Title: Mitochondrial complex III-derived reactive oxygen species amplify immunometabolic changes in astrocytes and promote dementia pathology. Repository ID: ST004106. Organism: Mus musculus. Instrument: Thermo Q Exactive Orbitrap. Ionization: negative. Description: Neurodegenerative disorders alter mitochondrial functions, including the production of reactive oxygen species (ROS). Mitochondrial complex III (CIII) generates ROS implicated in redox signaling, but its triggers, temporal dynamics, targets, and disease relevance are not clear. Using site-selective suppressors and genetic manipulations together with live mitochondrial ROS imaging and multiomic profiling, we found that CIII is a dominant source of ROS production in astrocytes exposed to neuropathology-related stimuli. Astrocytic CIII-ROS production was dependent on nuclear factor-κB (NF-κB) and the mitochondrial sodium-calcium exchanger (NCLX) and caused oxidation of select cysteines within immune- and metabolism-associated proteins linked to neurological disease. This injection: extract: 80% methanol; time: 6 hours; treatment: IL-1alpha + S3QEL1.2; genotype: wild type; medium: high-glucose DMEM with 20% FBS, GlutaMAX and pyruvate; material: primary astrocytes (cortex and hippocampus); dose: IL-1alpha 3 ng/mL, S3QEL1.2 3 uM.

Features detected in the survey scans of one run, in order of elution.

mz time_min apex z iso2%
390.083 6.71 3.5e4 - -
515.138 6.71 2.8e4 - -
388.086 6.73 2.8e5 - -
165.069 6.73 2.1e5 - -
493.144 6.73 1.0e5 - -
248.054 6.73 9.8e4 - -
410.081 6.73 4.9e4 - -
252.087 6.73 3.8e4 - -
368.070 6.73 3.5e4 - -
180.052 6.73 3.4e4 - -
181.062 6.73 3.3e4 - -
309.058 6.73 3.2e4 - -
101.024 6.75 4.0e5 - -
164.064 6.75 3.9e5 - -
328.078 6.75 1.3e5 1 -
470.089 6.75 9.6e4 1 -
282.038 6.75 4.7e4 - -
135.066 6.75 3.7e4 - -
267.123 6.75 3.4e4 - -
131.091 6.77 4.1e5 - -
249.049 6.77 2.6e5 - -
222.077 6.77 6.5e4 - -
575.146 6.77 6.2e4 - -
334.078 6.77 5.2e4 - -
72.009 6.77 4.5e4 - -
413.138 6.77 3.2e4 - -
146.082 6.77 2.9e4 - -
217.108 6.79 8.6e4 - -
274.070 6.79 5.5e4 - -
190.994 6.79 5.1e4 - -
225.088 6.79 3.2e4 - -
127.001 6.81 1.5e5 - -
112.015 6.81 1.1e5 - -
138.987 6.81 6.2e4 - -
379.143 6.81 5.2e4 - -
311.023 6.81 5.0e4 - -
187.061 6.81 4.4e4 - -
364.042 6.81 3.5e4 - -
267.090 6.83 2.1e5 1 -
229.020 6.83 1.8e5 - -
131.071 6.83 8.5e4 - -
181.017 6.83 4.4e4 - -
251.015 6.83 3.2e4 - -
136.991 6.83 3.2e4 - -
87.005 6.85 8.9e4 - -
130.081 6.87 3.6e5 - -
169.011 6.87 2.8e5 - -
105.019 6.87 1.1e5 - -
130.077 6.87 8.4e4 - -
184.061 6.87 6.1e4 - -
377.156 6.87 5.1e4 - -
168.836 6.87 4.2e4 - -
257.015 6.87 2.9e4 - -
317.148 6.89 1.2e5 - -
130.079 6.89 1.2e5 - -
197.007 6.89 6.9e4 - -
78.959 6.89 4.2e4 - -
459.159 6.89 3.5e4 - -
284.267 6.89 3.4e4 - -
130.095 6.91 1.7e5 - -
240.085 6.91 6.7e4 - -
145.014 6.91 4.2e4 - -
344.132 6.91 3.9e4 - -
160.061 6.93 2.2e5 - -
137.987 6.93 1.2e5 - -
130.075 6.93 1.0e5 - -
189.034 6.93 9.8e4 - -
158.118 6.93 8.3e4 - -
208.934 6.93 7.4e4 - -
194.906 6.93 6.3e4 - -
425.175 6.93 5.3e4 - -
156.103 6.93 4.6e4 - -
142.026 6.93 4.6e4 - -
160.842 6.93 4.5e4 - -
153.994 6.93 4.2e4 - -
139.040 6.93 3.5e4 - -
283.164 6.95 2.0e5 1 -
237.124 6.95 1.6e5 1 -
343.172 6.95 1.4e5 1 -
87.011 6.95 1.0e5 - -
294.093 6.95 9.7e4 - -
226.075 6.95 9.6e4 - -
110.976 6.95 6.7e4 - -
252.082 6.95 5.1e4 - -
250.046 6.95 4.9e4 - -
202.108 6.95 4.9e4 - -
262.129 6.95 3.8e4 - -
265.057 6.95 3.6e4 - -
87.012 6.95 3.6e4 - -
136.015 6.95 3.4e4 - -
186.077 6.95 3.1e4 - -
193.071 6.95 3.0e4 - -
155.035 6.95 2.9e4 - -
188.046 6.97 2.0e5 - -
170.079 6.97 1.9e5 - -
215.065 6.97 1.3e5 - -
158.910 6.97 8.7e4 - -
228.064 6.97 7.5e4 - -
330.057 6.97 4.3e4 - -
132.868 6.97 4.3e4 - -
214.070 6.97 4.0e4 - -
152.046 6.97 3.8e4 - -
136.048 6.97 3.0e4 - -
172.830 6.97 2.9e4 - -
131.084 6.99 3.6e5 1 -
156.912 6.99 2.1e5 - -
170.833 6.99 5.7e4 - -
180.033 6.99 4.9e4 - -
114.003 6.99 4.0e4 - -
134.036 6.99 3.8e4 - -
162.839 6.99 3.8e4 - -
170.997 6.99 2.9e4 - -
214.015 7.01 1.5e5 - -
128.072 7.01 7.2e4 - -
225.098 7.01 6.0e4 - -
190.043 7.01 5.6e4 - -
130.073 7.01 4.8e4 - -
133.041 7.01 3.1e4 - -
201.053 7.03 8.0e4 - -
274.024 7.03 7.1e4 - -
195.033 7.03 5.2e4 - -
151.007 7.03 4.9e4 - -
173.045 7.03 3.3e4 - -
162.031 7.03 3.1e4 - -
247.166 7.03 2.8e4 - -
130.047 7.05 8.7e4 - -
321.080 7.05 5.7e4 - -
356.027 7.05 4.5e4 - -
285.089 7.05 3.9e4 - -
130.070 7.05 3.7e4 - -
171.077 7.05 3.1e4 - -
203.056 7.09 3.4e4 - -
108.045 7.09 3.4e4 - -
176.093 7.11 3.6e5 1 -
322.077 7.11 2.1e5 - -
133.050 7.11 1.9e5 - -
207.077 7.11 7.2e4 - -
190.051 7.11 6.0e4 - -
360.115 7.11 4.2e4 - -
357.101 7.11 3.6e4 - -
300.094 7.13 1.3e5 1 -
382.109 7.13 1.3e5 - -
146.082 7.13 1.2e5 - -
382.096 7.13 1.1e5 - -
316.080 7.13 1.0e5 - -
445.199 7.13 6.6e4 - -
219.101 7.13 6.2e4 - -
338.062 7.13 6.0e4 - -
459.196 7.13 4.1e4 - -
464.112 7.13 3.0e4 - -
278.058 7.13 3.0e4 - -
117.056 7.15 3.2e5 1 -
276.062 7.15 9.2e4 - -
303.081 7.15 7.9e4 - -
464.098 7.15 3.2e4 - -
175.061 7.15 3.1e4 - -
420.065 7.15 2.9e4 - -
218.094 7.17 1.0e5 - -
322.087 7.17 4.3e4 - -
179.046 7.17 3.2e4 - -
121.040 7.17 2.9e4 - -
267.073 7.19 4.0e5 1 -
244.099 7.19 6.1e4 - -
134.047 7.21 3.2e5 - -
302.065 7.21 6.9e4 - -
168.041 7.21 3.9e4 - -
176.035 7.21 3.7e4 - -
349.076 7.23 5.7e4 - -
150.002 7.23 3.8e4 - -
125.001 7.23 3.4e4 - -
188.056 7.25 3.6e4 - -
154.062 7.25 3.5e4 - -
226.075 7.27 8.3e4 - -
300.057 7.27 3.7e4 - -
133.095 7.27 3.5e4 - -
452.078 7.27 2.9e4 - -
267.090 7.27 2.9e4 - -
283.164 7.29 1.7e5 1 -
218.054 7.29 8.8e4 - -
213.093 7.29 7.7e4 - -
123.902 7.29 7.3e4 - -
227.092 7.29 5.9e4 - -
252.083 7.29 4.0e4 - -
354.102 7.31 3.1e5 1 15
294.093 7.31 1.1e5 - -
228.064 7.31 7.3e4 - -
425.175 7.31 6.2e4 - -
169.928 7.31 4.0e4 - -
180.041 7.31 3.4e4 - -
214.069 7.31 3.0e4 - -
127.076 7.31 2.9e4 - -
188.046 7.33 1.8e5 - -
343.172 7.33 1.3e5 1 -
167.931 7.33 1.0e5 - -
190.043 7.33 4.3e4 - -
250.046 7.33 3.9e4 - -
174.077 7.33 3.3e4 - -
163.015 7.33 3.2e4 - -
176.038 7.33 3.1e4 - -
162.056 7.33 2.8e4 - -
